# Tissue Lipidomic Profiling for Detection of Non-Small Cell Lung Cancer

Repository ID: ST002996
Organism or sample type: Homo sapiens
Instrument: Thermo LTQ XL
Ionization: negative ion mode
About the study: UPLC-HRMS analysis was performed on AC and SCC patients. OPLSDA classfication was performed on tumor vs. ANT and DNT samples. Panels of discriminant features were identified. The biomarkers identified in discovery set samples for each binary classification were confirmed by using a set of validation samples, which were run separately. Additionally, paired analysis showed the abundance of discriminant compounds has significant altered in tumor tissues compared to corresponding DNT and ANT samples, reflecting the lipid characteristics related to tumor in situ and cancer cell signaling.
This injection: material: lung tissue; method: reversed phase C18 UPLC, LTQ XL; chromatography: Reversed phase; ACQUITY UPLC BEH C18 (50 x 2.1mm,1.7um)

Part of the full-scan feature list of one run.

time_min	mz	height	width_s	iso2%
10.16	552.993	6.2e4	63	-
10.16	320.978	5.2e4	20	-
10.16	305.022	5.2e4	117	-
10.22	144.019	5.9e4	43	-
10.22	216.988	5.1e4	32	-
10.22	520.986	4.5e4	33	-
10.24	532.986	5.3e4	32	-
10.24	474.983	5.1e4	53	-
10.27	316.739	1.9e5	90	-
10.27	815.600	1.0e5	53	-
10.27	538.995	6.2e4	61	-
10.27	257.002	5.8e4	37	-
10.27	202.997	5.7e4	25	-
10.27	414.983	5.4e4	25	-
10.27	321.015	5.1e4	23	-
10.27	281.002	5.0e4	36	-
10.27	619.022	5.0e4	18	-
10.27	536.998	4.9e4	40	-
10.27	378.983	4.6e4	12	-
10.27	104.024	4.6e4	8	-
10.27	131.034	4.4e4	13	-
10.30	888.470	9.6e4	53	-
10.30	318.737	8.9e4	76	-
10.30	484.986	7.2e4	495	-
10.30	453.017	5.9e4	35	-
10.30	856.532	5.7e4	25	-
10.30	325.009	5.0e4	7	-
10.33	873.670	1.1e5	30	-
10.33	188.981	5.4e4	45	-
10.33	452.980	4.3e4	13	-
10.35	525.017	4.7e4	18	-
10.38	491.015	5.9e4	71	-
10.38	599.016	5.7e4	22	-
10.38	519.008	5.0e4	23	-
10.38	551.032	5.0e4	12	-
10.38	160.050	4.6e4	22	-
10.38	156.056	4.4e4	22	-
10.41	866.628	1.0e5	30	-
10.44	221.003	5.2e4	75	-
10.44	259.813	5.0e4	55	-
